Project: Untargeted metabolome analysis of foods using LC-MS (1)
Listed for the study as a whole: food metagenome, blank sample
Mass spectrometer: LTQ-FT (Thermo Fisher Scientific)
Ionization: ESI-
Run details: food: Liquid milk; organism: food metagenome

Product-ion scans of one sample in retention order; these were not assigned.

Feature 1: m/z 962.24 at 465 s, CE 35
{"Mz": [916.4379], "rel_int": [100]}

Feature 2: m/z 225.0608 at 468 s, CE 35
{"Mz": [178.9559, 180.9581, 207.0089], "rel_int": [100, 5, 10]}

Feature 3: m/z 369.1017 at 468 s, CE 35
{"Mz": [323.1787], "rel_int": [100]}

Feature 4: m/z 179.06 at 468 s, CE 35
{"Mz": [58.9595, 86.9131, 88.9073, 118.9389, 130.9259, 134.9768, 137.0770, 143.0192, 148.8985, 160.8425], "rel_int": [8, 15, 52, 35, 25, 100, 6, 74, 17, 42]}

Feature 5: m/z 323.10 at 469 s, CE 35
{"Mz": [112.9018, 119.0043, 130.9467, 173.0379, 233.1486, 233.8728, 263.2758, 277.0621, 305.0548, 307.9837], "rel_int": [17, 17, 11, 8, 24, 7, 9, 100, 56, 17]}

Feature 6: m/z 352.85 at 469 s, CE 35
{"Mz": [191.0326, 219.0488, 236.9469, 262.8121, 265.0048, 306.8154, 308.9485, 322.9511, 330.3097, 335.1890], "rel_int": [3, 23, 4, 100, 8, 16, 19, 5, 3, 6]}

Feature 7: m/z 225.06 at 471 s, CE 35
{"Mz": [178.9527, 180.9123, 183.0219, 207.0476], "rel_int": [100, 5, 2, 8]}

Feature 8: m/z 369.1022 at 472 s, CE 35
{"Mz": [323.1076, 350.9541], "rel_int": [100, 2]}

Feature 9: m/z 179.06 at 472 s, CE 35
{"Mz": [86.8781, 88.9627, 113.0966, 118.9921, 131.0814, 134.9593, 143.0102, 149.0761, 150.8973, 160.9782], "rel_int": [18, 55, 5, 45, 19, 100, 42, 13, 5, 38]}

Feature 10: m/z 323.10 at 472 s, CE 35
{"Mz": [112.8543, 142.9341, 161.0237, 201.2569, 205.1553, 232.9725, 249.2968, 277.1218, 279.1700, 304.9099], "rel_int": [64, 23, 59, 12, 14, 34, 22, 100, 13, 13]}

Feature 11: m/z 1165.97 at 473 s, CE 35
{"Mz": [1006.0828, 1117.8835], "rel_int": [100, 6]}

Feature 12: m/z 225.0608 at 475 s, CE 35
{"Mz": [160.9959, 178.9295, 206.9377], "rel_int": [2, 100, 11]}

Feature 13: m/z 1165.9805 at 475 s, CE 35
{"Mz": [1006.0790, 1103.2397, 1107.5232], "rel_int": [100, 4, 14]}

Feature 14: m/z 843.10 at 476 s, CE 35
{"Mz": [818.8298], "rel_int": [100]}

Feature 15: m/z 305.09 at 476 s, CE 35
{"Mz": [125.0490, 143.0276, 166.9712, 174.9085, 232.8061, 259.1354, 260.9798, 269.0019, 277.2896, 287.0798], "rel_int": [7, 9, 17, 17, 9, 100, 23, 22, 12, 13]}

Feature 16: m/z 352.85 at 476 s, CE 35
{"Mz": [190.9911, 240.9551, 262.9211, 264.9200, 306.9868, 308.9414, 323.1510], "rel_int": [7, 2, 100, 13, 23, 19, 5]}

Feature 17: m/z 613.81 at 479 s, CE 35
{"Mz": [421.4204, 485.1496, 523.9423, 550.6098, 556.0300, 570.6429, 590.9260, 591.7045], "rel_int": [13, 100, 18, 38, 33, 10, 36, 18]}

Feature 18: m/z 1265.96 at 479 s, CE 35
{"Mz": [1005.8871, 1105.9319], "rel_int": [100, 84]}

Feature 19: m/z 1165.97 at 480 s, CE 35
{"Mz": [410.2242, 665.1577, 744.0485, 906.0638, 974.0487, 1005.9980, 1144.1069], "rel_int": [4, 7, 6, 7, 22, 100, 7]}

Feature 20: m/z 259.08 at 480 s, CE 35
{"Mz": [115.1049, 131.0180, 154.9415, 197.2371, 199.0245, 205.2337, 213.0356, 215.1470, 217.0684, 241.1032], "rel_int": [17, 17, 32, 26, 17, 25, 100, 94, 21, 73]}

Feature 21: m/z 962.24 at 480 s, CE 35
{"Mz": [571.3387, 829.4235, 894.7275, 902.6410], "rel_int": [49, 25, 100, 76]}

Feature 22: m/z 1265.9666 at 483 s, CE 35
{"Mz": [830.5762, 1105.9858, 1229.1429], "rel_int": [20, 100, 14]}

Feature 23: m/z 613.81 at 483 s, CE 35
{"Mz": [468.0297, 500.0262, 523.9384, 526.7781, 543.4412, 559.2711, 561.4220, 589.8206, 596.1560, 596.7772], "rel_int": [41, 29, 100, 25, 72, 47, 10, 47, 50, 11]}

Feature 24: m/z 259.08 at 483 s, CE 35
{"Mz": [112.8950, 122.9391, 141.0753, 169.0670, 211.0628, 212.9436, 215.0306, 216.9156, 231.1726, 241.0229], "rel_int": [26, 21, 16, 63, 25, 30, 40, 18, 25, 100]}

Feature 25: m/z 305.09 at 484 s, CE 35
{"Mz": [142.8144, 175.1752, 179.1890, 181.1185, 214.9522, 245.0567, 259.1609, 261.3235, 276.9648, 287.1564], "rel_int": [12, 8, 6, 8, 5, 15, 100, 6, 9, 28]}

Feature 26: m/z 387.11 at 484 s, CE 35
{"Mz": [340.8857, 359.8912, 377.7615], "rel_int": [100, 32, 22]}

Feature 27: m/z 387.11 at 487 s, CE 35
{"Mz": [161.0836, 287.0331, 301.2427, 329.2870, 341.1272, 342.8707, 343.8931, 350.9424, 369.2444, 378.1125], "rel_int": [22, 10, 5, 6, 100, 21, 7, 5, 8, 7]}

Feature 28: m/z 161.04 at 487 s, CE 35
{"Mz": [58.9380, 72.9155, 76.8782, 84.9238, 86.9493, 88.9318, 96.9369, 113.0390, 131.0710, 142.8986], "rel_int": [13, 40, 5, 14, 19, 43, 28, 100, 61, 55]}

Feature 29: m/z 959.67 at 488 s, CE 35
{"Mz": [698.8727, 864.2747, 941.7547, 945.9349], "rel_int": [9, 7, 100, 22]}

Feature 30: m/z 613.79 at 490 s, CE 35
{"Mz": [492.7464, 521.8458, 523.5212, 567.8942, 582.0139, 582.6374, 590.6981, 593.0602, 596.0417], "rel_int": [30, 21, 11, 38, 100, 23, 61, 19, 64]}

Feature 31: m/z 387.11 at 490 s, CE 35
{"Mz": [161.0355, 178.9088, 227.8706, 296.0972, 341.1160, 342.9407, 363.7223, 368.3645, 369.0428, 371.8387], "rel_int": [21, 10, 4, 3, 100, 4, 3, 7, 10, 4]}

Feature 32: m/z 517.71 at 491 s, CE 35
{"Mz": [358.0001, 456.1475, 472.0252, 473.8311, 490.1341, 492.9357, 493.5485, 494.6016, 499.9478, 508.4256], "rel_int": [31, 100, 45, 58, 23, 43, 56, 84, 13, 28]}

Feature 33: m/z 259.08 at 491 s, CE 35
{"Mz": [84.9123, 151.0387, 168.9168, 190.8344, 199.0333, 211.1365, 212.8102, 214.9550, 222.9077, 240.9319], "rel_int": [10, 10, 10, 13, 31, 14, 45, 33, 18, 100]}

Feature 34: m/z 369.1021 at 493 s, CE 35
{"Mz": [161.1927, 267.0562, 296.8431, 305.0896, 323.1875], "rel_int": [4, 5, 2, 15, 100]}

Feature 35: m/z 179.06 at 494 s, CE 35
{"Mz": [88.9259, 113.0128, 118.8733, 130.9818, 135.0141, 143.0553, 148.9144, 150.1782, 151.0135, 160.8946], "rel_int": [42, 9, 22, 13, 100, 37, 10, 9, 7, 41]}

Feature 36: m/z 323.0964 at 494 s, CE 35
{"Mz": [112.9402, 125.0063, 161.0741, 227.0293, 231.1289, 233.0828, 277.1613, 278.9628, 304.9097, 314.0485], "rel_int": [21, 15, 52, 24, 29, 40, 100, 16, 39, 23]}

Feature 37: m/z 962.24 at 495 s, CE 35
{"Mz": [869.2327, 885.4911, 915.8097, 925.7379, 944.5600], "rel_int": [19, 40, 29, 17, 100]}

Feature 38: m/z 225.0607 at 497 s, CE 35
{"Mz": [142.9126, 178.9344, 180.9534, 206.9156], "rel_int": [2, 100, 2, 6]}

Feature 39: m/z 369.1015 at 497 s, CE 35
{"Mz": [323.1420, 351.0100], "rel_int": [100, 2]}

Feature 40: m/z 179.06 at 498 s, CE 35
{"Mz": [88.9261, 100.8776, 113.0234, 135.0283, 136.9639, 142.9355, 148.8711, 150.9734, 153.0426, 161.0495], "rel_int": [35, 10, 4, 100, 6, 36, 19, 13, 8, 62]}

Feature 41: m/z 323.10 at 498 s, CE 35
{"Mz": [100.9160, 143.1061, 160.9436, 221.1799, 233.0437, 263.0531, 277.0376, 305.2026, 306.9013, 308.1826], "rel_int": [11, 17, 17, 29, 41, 20, 100, 74, 12, 10]}

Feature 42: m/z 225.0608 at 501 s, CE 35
{"Mz": [162.9986, 178.9072, 180.9024, 207.0110], "rel_int": [3, 100, 5, 15]}

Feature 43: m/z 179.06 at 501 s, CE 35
{"Mz": [87.0554, 100.8835, 118.9773, 123.0042, 134.9240, 137.0361, 142.9671, 148.9902, 150.9362, 160.8922], "rel_int": [5, 3, 10, 5, 100, 5, 36, 6, 22, 62]}

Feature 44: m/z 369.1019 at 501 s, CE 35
{"Mz": [323.2285], "rel_int": [100]}

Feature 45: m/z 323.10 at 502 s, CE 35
{"Mz": [112.9571, 142.9717, 179.1556, 221.2131, 233.1228, 277.1346, 279.0076, 279.9811, 293.2987, 305.0773], "rel_int": [5, 6, 17, 5, 20, 100, 26, 12, 15, 75]}

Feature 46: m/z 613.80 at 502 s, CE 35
{"Mz": [424.1011, 523.5424, 546.0384, 568.8413, 583.7866, 585.6871, 595.6990, 604.1783], "rel_int": [30, 47, 50, 64, 14, 16, 79, 100]}

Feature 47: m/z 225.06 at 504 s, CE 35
{"Mz": [179.0215, 181.0628, 195.0741, 207.0609], "rel_int": [100, 7, 3, 11]}

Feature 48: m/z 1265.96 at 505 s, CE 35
{"Mz": [1006.4270, 1106.3273, 1205.0759], "rel_int": [26, 100, 6]}

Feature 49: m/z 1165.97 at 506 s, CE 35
{"Mz": [906.3409, 1005.8840, 1144.5642], "rel_int": [19, 100, 42]}

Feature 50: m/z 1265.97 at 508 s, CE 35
{"Mz": [969.5269, 1105.7272], "rel_int": [27, 100]}

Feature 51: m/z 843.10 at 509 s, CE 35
{"Mz": [696.8965, 736.7106, 790.8956, 796.8238, 799.5748, 824.0145], "rel_int": [54, 89, 25, 100, 84, 36]}

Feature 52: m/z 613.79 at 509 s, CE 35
{"Mz": [308.1421, 335.2318, 534.1349, 545.0504, 551.8574, 568.0110, 595.2385, 603.9489], "rel_int": [29, 26, 20, 35, 23, 21, 91, 100]}

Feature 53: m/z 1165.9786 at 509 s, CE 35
{"Mz": [906.0190, 1005.9406], "rel_int": [15, 100]}

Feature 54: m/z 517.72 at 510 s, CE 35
{"Mz": [142.9256], "rel_int": [100]}

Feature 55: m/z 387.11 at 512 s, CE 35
{"Mz": [160.9760, 275.2233, 295.3177, 341.1087, 342.8775, 344.0364, 356.8078, 358.7397, 369.1501, 377.7851], "rel_int": [40, 3, 4, 100, 2, 6, 4, 6, 35, 15]}

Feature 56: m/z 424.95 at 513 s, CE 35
{"Mz": [278.1393, 303.0645, 330.1560, 351.1960, 376.8624, 378.7519, 379.4316, 382.9928, 393.4507, 407.0975], "rel_int": [43, 29, 41, 30, 51, 100, 69, 31, 43, 49]}

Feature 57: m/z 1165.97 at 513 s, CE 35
{"Mz": [805.8347, 906.0724, 1006.0134], "rel_int": [4, 36, 100]}

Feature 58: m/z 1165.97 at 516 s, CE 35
{"Mz": [809.2238, 906.0487, 1006.1196, 1120.9548], "rel_int": [17, 31, 100, 53]}

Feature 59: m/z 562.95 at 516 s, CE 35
{"Mz": [418.2173, 432.8979, 474.7144, 516.8209, 517.9566, 518.9905, 519.9406, 534.6401, 544.1119, 554.2961], "rel_int": [21, 12, 9, 13, 13, 100, 6, 8, 13, 11]}

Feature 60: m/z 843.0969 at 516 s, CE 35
{"Mz": [586.2695, 769.6085, 796.5298, 812.8075, 833.4418], "rel_int": [86, 100, 35, 86, 26]}

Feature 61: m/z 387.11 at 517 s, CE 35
{"Mz": [161.0565, 255.9734, 290.9690, 319.1604, 320.9238, 341.0023, 341.9705, 343.9579, 357.0762, 369.1362], "rel_int": [35, 3, 8, 5, 4, 100, 3, 11, 9, 13]}

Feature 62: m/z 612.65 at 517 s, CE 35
{"Mz": [448.1220, 466.6726, 512.7261, 529.7748, 544.0264, 552.3076, 567.1159, 571.8832, 573.7748, 600.1105], "rel_int": [24, 13, 15, 13, 30, 28, 100, 14, 28, 52]}

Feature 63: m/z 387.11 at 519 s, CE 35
{"Mz": [160.9758, 280.8663, 297.9984, 319.0314, 330.0466, 341.0667, 342.9514, 357.8887, 369.4157, 377.4530], "rel_int": [6, 5, 5, 7, 6, 100, 20, 9, 17, 6]}

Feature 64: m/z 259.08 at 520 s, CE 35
{"Mz": [151.0781, 168.8586, 181.1283, 190.9888, 192.8616, 199.1908, 211.2635, 213.0641, 215.0374, 240.9386], "rel_int": [21, 29, 15, 26, 18, 12, 13, 20, 71, 100]}

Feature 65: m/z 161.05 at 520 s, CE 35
{"Mz": [72.9632, 82.9234, 85.0160, 88.9727, 97.0488, 100.9640, 112.9393, 130.9678, 133.0356, 143.1160], "rel_int": [24, 36, 27, 42, 58, 100, 87, 78, 39, 71]}

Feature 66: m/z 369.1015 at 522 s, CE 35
{"Mz": [323.2436, 350.8222], "rel_int": [100, 3]}

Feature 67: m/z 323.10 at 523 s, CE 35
{"Mz": [101.0432, 112.8668, 159.1960, 160.8962, 207.0921, 220.9793, 233.0658, 277.2332, 278.8792, 305.0949], "rel_int": [18, 28, 20, 69, 15, 53, 44, 100, 15, 62]}

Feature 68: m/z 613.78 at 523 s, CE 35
{"Mz": [478.0987, 523.7780, 525.5369, 566.9455, 567.9500, 596.2363, 598.8387, 604.2573], "rel_int": [35, 18, 30, 39, 47, 27, 40, 100]}

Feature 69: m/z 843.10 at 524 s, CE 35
{"Mz": [738.8919, 753.0468, 778.0918, 796.7525, 799.6089, 816.6033], "rel_int": [100, 21, 27, 15, 22, 32]}

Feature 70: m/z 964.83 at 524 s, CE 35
{"Mz": [923.5393, 947.7082], "rel_int": [100, 46]}

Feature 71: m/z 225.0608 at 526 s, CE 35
{"Mz": [161.0044, 178.9777, 180.9870, 194.9727, 206.9729], "rel_int": [3, 100, 3, 3, 11]}

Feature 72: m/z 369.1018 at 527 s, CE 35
{"Mz": [323.1468], "rel_int": [100]}

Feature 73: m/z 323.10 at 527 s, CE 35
{"Mz": [112.8972, 161.0396, 179.0580, 190.9797, 195.0570, 233.0436, 252.0573, 275.9842, 277.1603, 305.1136], "rel_int": [31, 100, 45, 52, 22, 46, 26, 18, 51, 57]}

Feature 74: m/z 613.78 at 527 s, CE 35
{"Mz": [504.6574, 567.6562, 580.3089, 590.2782, 600.2868], "rel_int": [28, 100, 14, 11, 63]}

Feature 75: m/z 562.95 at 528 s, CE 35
{"Mz": [282.7952, 365.3739, 392.9554, 473.0135, 516.6577, 519.1383, 537.5665, 554.3201], "rel_int": [100, 25, 56, 96, 14, 45, 35, 53]}

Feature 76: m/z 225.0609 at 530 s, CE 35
{"Mz": [163.0268, 177.0397, 178.9122, 180.9845, 207.0438], "rel_int": [2, 3, 100, 3, 12]}

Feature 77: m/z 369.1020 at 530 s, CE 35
{"Mz": [323.1078], "rel_int": [100]}

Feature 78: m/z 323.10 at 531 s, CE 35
{"Mz": [96.9699, 113.0817, 142.9833, 161.0271, 178.9603, 211.0475, 231.0536, 232.9330, 277.0975, 305.1755], "rel_int": [16, 27, 19, 38, 20, 18, 27, 45, 100, 75]}

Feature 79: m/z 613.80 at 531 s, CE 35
{"Mz": [437.0800, 499.2802, 511.4775, 556.2587, 567.6486, 585.6935, 590.0586, 592.9208], "rel_int": [53, 96, 43, 100, 35, 13, 75, 18]}

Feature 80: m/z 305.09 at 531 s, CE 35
{"Mz": [136.1356, 169.1134, 174.9853, 208.9796, 219.2250, 230.9690, 236.7299, 258.9181, 260.9268, 287.0421], "rel_int": [4, 6, 33, 14, 8, 7, 4, 100, 22, 24]}

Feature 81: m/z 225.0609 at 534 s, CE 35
{"Mz": [165.1141, 178.9486, 207.0485], "rel_int": [2, 100, 12]}

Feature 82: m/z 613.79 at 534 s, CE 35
{"Mz": [498.7717, 538.2150, 546.1722, 567.7015, 595.5004, 604.3459], "rel_int": [33, 33, 35, 58, 50, 100]}

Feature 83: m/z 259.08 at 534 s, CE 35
{"Mz": [113.0569, 150.9993, 162.9887, 168.8687, 196.8285, 198.9621, 212.9339, 215.0249, 222.9977, 240.9772], "rel_int": [50, 52, 27, 32, 33, 75, 53, 99, 100, 81]}

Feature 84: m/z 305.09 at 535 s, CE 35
{"Mz": [142.9336, 167.1414, 174.9491, 242.1049, 259.0495, 260.8327, 263.0659, 274.8926, 287.2542, 288.8922], "rel_int": [9, 14, 8, 8, 100, 37, 8, 19, 28, 10]}

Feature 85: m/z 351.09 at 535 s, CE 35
{"Mz": [225.1403, 261.0677, 266.0554, 275.8722, 292.9805, 305.0875, 306.8988, 323.2185, 333.0190, 334.1205], "rel_int": [6, 16, 7, 6, 7, 100, 22, 16, 19, 8]}

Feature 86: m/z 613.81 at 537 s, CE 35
{"Mz": [464.0356, 535.9534, 567.1306, 569.9442, 570.7075, 581.4587, 583.1257, 586.9872, 595.0946, 604.9119], "rel_int": [40, 27, 44, 93, 100, 59, 43, 88, 23, 37]}

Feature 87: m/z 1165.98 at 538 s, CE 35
{"Mz": [905.7504, 1006.0547, 1102.1304, 1157.4388], "rel_int": [14, 100, 8, 5]}

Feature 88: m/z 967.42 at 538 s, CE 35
{"Mz": [624.9775, 806.6651, 875.5510, 902.2291, 923.4093], "rel_int": [9, 100, 27, 24, 30]}

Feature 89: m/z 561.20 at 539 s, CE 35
{"Mz": [268.0393, 343.1301, 374.8340, 472.8148, 514.8869, 515.6541, 531.0427, 542.8184, 543.5107], "rel_int": [42, 17, 40, 23, 35, 46, 11, 100, 20]}

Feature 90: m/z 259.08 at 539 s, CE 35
{"Mz": [89.0397, 125.0434, 169.1907, 201.1932, 213.0248, 214.9251, 220.9796, 229.1145, 231.0692, 240.9531], "rel_int": [18, 10, 17, 10, 19, 30, 12, 10, 16, 100]}

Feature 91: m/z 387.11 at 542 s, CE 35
{"Mz": [160.9285, 302.1281, 341.0463, 342.8369, 343.8850, 345.3814, 349.8913, 363.8353, 368.9282, 371.9044], "rel_int": [15, 6, 100, 7, 6, 5, 9, 9, 28, 9]}

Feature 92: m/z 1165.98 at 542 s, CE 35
{"Mz": [380.1261, 605.1066, 1005.9565], "rel_int": [3, 5, 100]}

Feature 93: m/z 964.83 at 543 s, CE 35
{"Mz": [826.3940, 874.6029], "rel_int": [23, 100]}

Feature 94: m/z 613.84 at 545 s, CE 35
{"Mz": [465.1089, 526.0239, 567.2027, 568.4736, 590.9786, 598.5643, 600.5462], "rel_int": [34, 12, 35, 48, 100, 68, 23]}

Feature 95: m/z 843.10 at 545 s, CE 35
{"Mz": [702.0811, 796.4698, 798.6776, 825.7216], "rel_int": [26, 100, 84, 45]}

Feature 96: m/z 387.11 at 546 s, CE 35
{"Mz": [161.0382, 247.0964, 256.9975, 272.9989, 274.1164, 299.0644, 341.0714, 343.0519, 344.0711, 368.9046], "rel_int": [5, 4, 6, 100, 4, 3, 26, 5, 5, 10]}

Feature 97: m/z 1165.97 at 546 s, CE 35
{"Mz": [806.1083, 906.1136, 1006.0508, 1018.4666], "rel_int": [5, 23, 100, 10]}

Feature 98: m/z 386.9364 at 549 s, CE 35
{"Mz": [273.0013], "rel_int": [100]}

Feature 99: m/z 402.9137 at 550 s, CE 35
{"Mz": [272.9217, 289.0151], "rel_int": [4, 100]}

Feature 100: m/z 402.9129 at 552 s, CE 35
{"Mz": [272.9959, 289.0283], "rel_int": [5, 100]}

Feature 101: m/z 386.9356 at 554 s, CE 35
{"Mz": [272.9464], "rel_int": [100]}

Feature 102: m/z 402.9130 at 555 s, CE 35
{"Mz": [273.0165, 288.9376], "rel_int": [4, 100]}

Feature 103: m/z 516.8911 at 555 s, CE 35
{"Mz": [272.9907, 289.0187, 402.8923], "rel_int": [6, 9, 100]}

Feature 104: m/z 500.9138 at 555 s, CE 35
{"Mz": [158.9091, 272.9613, 386.9347], "rel_int": [3, 48, 100]}

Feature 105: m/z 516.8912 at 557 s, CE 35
{"Mz": [273.0151, 289.0139, 402.8988], "rel_int": [6, 9, 100]}

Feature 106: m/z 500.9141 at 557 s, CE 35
{"Mz": [158.9437, 272.9659, 386.9864], "rel_int": [2, 43, 100]}

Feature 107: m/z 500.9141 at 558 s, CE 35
{"Mz": [158.9935, 272.9913, 273.9705, 275.0641, 386.9338, 387.9890, 388.9301], "rel_int": [4, 47, 32, 29, 56, 100, 86]}

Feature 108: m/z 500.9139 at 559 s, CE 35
{"Mz": [158.9774, 272.9633, 386.9241], "rel_int": [3, 46, 100]}

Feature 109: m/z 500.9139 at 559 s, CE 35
{"Mz": [158.9870, 272.9709, 274.0232, 275.0564, 386.9939, 387.9820, 389.0211], "rel_int": [4, 48, 32, 25, 51, 100, 79]}

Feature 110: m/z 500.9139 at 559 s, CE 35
{"Mz": [159.0288, 273.0038, 274.0652, 386.9275, 387.9191], "rel_int": [3, 54, 15, 100, 57]}

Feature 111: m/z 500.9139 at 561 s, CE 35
{"Mz": [158.9760, 273.0094, 273.9967, 274.9905, 386.9739, 387.9823, 388.9484], "rel_int": [5, 57, 33, 26, 57, 100, 92]}

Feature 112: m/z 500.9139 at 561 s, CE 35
{"Mz": [158.9224, 273.0028, 274.0110, 386.9594, 387.9641], "rel_int": [3, 49, 12, 100, 35]}

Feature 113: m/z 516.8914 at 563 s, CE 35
{"Mz": [273.0059, 273.9498, 275.0433, 288.9584, 289.9699, 291.0566, 402.9575, 403.9485, 404.9894], "rel_int": [5, 5, 7, 12, 5, 4, 72, 77, 100]}

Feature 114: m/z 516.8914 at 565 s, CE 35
{"Mz": [272.9858, 274.0582, 289.0028, 290.1169, 402.9346, 403.9004], "rel_int": [5, 6, 10, 4, 100, 86]}

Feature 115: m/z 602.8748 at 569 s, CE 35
{"Mz": [487.2021, 487.9499, 489.0428, 500.4787, 530.1407, 548.3267, 556.9365, 558.8580, 575.0114, 584.9079], "rel_int": [3, 3, 7, 2, 2, 2, 100, 4, 5, 3]}

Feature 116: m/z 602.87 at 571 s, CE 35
{"Mz": [357.1112, 459.0300, 471.0723, 508.9632, 530.0380, 535.1365, 557.0564, 558.8464, 574.9050, 585.0627], "rel_int": [4, 7, 5, 4, 5, 5, 100, 7, 21, 6]}

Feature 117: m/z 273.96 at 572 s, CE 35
{"Mz": [114.9112, 115.9128, 158.9205, 159.8867, 200.0443, 228.8701, 229.9640], "rel_int": [5, 4, 100, 74, 3, 10, 36]}

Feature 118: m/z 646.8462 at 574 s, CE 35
{"Mz": [288.9478, 402.9868, 418.8799, 516.9666, 532.8105], "rel_int": [4, 10, 8, 3, 100]}
